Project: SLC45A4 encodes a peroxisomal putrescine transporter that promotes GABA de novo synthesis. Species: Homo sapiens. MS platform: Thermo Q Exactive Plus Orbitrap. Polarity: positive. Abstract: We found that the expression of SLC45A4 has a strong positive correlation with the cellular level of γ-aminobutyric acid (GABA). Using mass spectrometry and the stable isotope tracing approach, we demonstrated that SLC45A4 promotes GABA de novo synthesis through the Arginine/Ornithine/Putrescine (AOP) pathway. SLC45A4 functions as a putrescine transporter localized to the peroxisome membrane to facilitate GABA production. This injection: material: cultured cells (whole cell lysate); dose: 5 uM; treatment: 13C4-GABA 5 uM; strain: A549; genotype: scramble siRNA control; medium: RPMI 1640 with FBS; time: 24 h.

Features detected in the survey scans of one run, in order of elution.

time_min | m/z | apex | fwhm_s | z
7.88 | 333.152 | 4.0e4 | 95 | -
7.88 | 352.149 | 3.7e4 | 11 | -
7.88 | 251.046 | 3.3e4 | 74 | -
7.88 | 195.624 | 6.4e4 | 12 | -
7.88 | 388.341 | 4.6e4 | 93 | -
7.88 | 328.159 | 4.3e4 | 14 | -
7.88 | 499.240 | 4.0e4 | 8 | -
7.89 | 196.154 | 1.4e5 | 147 | -
7.89 | 211.148 | 7.4e4 | 15 | -
7.89 | 448.205 | 4.0e4 | 5 | -
7.89 | 346.146 | 3.8e4 | 13 | -
7.89 | 155.154 | 3.3e4 | 107 | -
7.90 | 224.128 | 4.8e4 | 14 | -
7.90 | 467.049 | 3.6e4 | 3 | -
7.90 | 351.147 | 1.5e5 | 14 | -
7.90 | 384.207 | 3.4e4 | 35 | -
7.91 | 157.054 | 7.5e4 | 11 | -
7.91 | 156.108 | 5.2e4 | 16 | -
7.91 | 252.069 | 1.9e5 | 25 | -
7.91 | 232.069 | 4.4e4 | 25 | -
7.92 | 352.305 | 4.4e4 | 63 | -
7.92 | 401.206 | 9.5e4 | 107 | -
7.93 | 241.154 | 5.4e4 | 12 | -
7.93 | 178.122 | 5.1e4 | 124 | -
7.94 | 233.075 | 2.6e5 | 26 | -
7.94 | 338.069 | 4.0e4 | 8 | -
7.94 | 154.042 | 3.5e4 | 3 | -
7.95 | 365.104 | 4.5e4 | 20 | -
7.96 | 167.106 | 3.6e4 | 62 | -
7.97 | 190.992 | 1.5e5 | 12 | -
7.97 | 366.068 | 6.0e4 | 7 | -
7.97 | 203.091 | 3.8e4 | 105 | -
7.97 | 306.263 | 3.2e4 | 47 | -
8.00 | 340.077 | 3.7e4 | 20 | -
8.00 | 89.076 | 1.7e5 | 7 | -
8.01 | 360.051 | 4.3e4 | 12 | -
8.01 | 301.212 | 3.1e4 | 38 | -
8.01 | 293.195 | 3.9e4 | 109 | -
8.02 | 134.066 | 1.1e5 | 1 | -
8.03 | 192.048 | 3.3e4 | 20 | -
8.03 | 286.248 | 3.7e4 | 108 | -
8.03 | 273.167 | 3.4e4 | 26 | -
8.04 | 92.047 | 3.8e4 | 18 | -
8.04 | 301.098 | 3.2e4 | 13 | -
8.04 | 134.066 | 9.1e4 | 5 | -
8.06 | 106.050 | 1.3e5 | 19 | -
8.08 | 323.080 | 4.1e4 | 15 | -
8.09 | 399.177 | 3.2e4 | 25 | -
8.09 | 391.233 | 3.1e4 | 16 | -
8.10 | 155.042 | 1.6e5 | 17 | -
8.12 | 173.078 | 3.7e4 | 56 | -
8.12 | 132.102 | 1.0e5 | 156 | -
8.12 | 346.084 | 3.2e4 | 15 | -
8.14 | 324.102 | 3.1e4 | 12 | -
8.14 | 107.967 | 6.3e4 | 29 | -
8.15 | 235.154 | 4.6e4 | 126 | -
8.16 | 154.021 | 6.5e4 | 19 | -
8.17 | 208.025 | 5.9e4 | 34 | -
8.18 | 230.007 | 5.3e4 | 19 | -
8.19 | 177.024 | 1.6e5 | 19 | -
8.21 | 144.927 | 3.6e4 | 42 | -
8.21 | 237.033 | 3.5e4 | 22 | -
8.21 | 101.060 | 5.6e4 | 79 | -
8.22 | 261.109 | 7.7e4 | 50 | -
8.22 | 162.907 | 7.2e4 | 36 | -
8.25 | 128.954 | 1.8e5 | 35 | -
8.26 | 215.051 | 4.3e4 | 27 | -
8.28 | 160.133 | 2.2e5 | 9 | 1
8.28 | 335.013 | 3.2e4 | 24 | -
8.28 | 335.181 | 4.6e4 | 90 | -
8.29 | 212.034 | 5.2e4 | 23 | -
8.29 | 310.113 | 3.5e4 | 11 | -
8.30 | 253.010 | 8.1e4 | 23 | -
8.32 | 184.003 | 4.4e4 | 44 | -
8.32 | 224.979 | 4.0e4 | 43 | -
8.36 | 104.107 | 1.3e5 | 27 | -
8.36 | 231.029 | 5.2e4 | 23 | -
8.37 | 280.091 | 6.0e4 | 7 | -
8.41 | 176.103 | 1.0e5 | 8 | -
8.42 | 186.995 | 3.6e4 | 43 | -
8.48 | 263.985 | 3.6e4 | 38 | -
8.49 | 302.973 | 5.8e4 | 36 | -
8.49 | 168.123 | 2.8e5 | 704 | -
8.49 | 496.956 | 5.6e4 | 11 | -
8.49 | 280.979 | 3.4e4 | 31 | -
8.50 | 206.027 | 1.5e5 | 40 | 1
8.50 | 239.018 | 7.5e4 | 31 | -
8.50 | 180.109 | 3.7e4 | 44 | -
8.51 | 247.003 | 1.6e5 | 39 | 1
8.51 | 480.978 | 3.7e4 | 13 | -
8.51 | 240.002 | 3.5e4 | 29 | -
8.51 | 338.967 | 2.6e5 | 27 | -
8.51 | 265.955 | 4.0e4 | 38 | -
8.51 | 322.005 | 3.4e4 | 27 | -
8.52 | 198.989 | 9.7e4 | 35 | -
8.52 | 282.932 | 5.3e4 | 32 | -
8.53 | 344.984 | 8.0e4 | 35 | -
8.53 | 420.970 | 1.1e5 | 18 | -
8.53 | 404.992 | 6.1e4 | 29 | -
8.53 | 280.953 | 5.2e4 | 35 | -
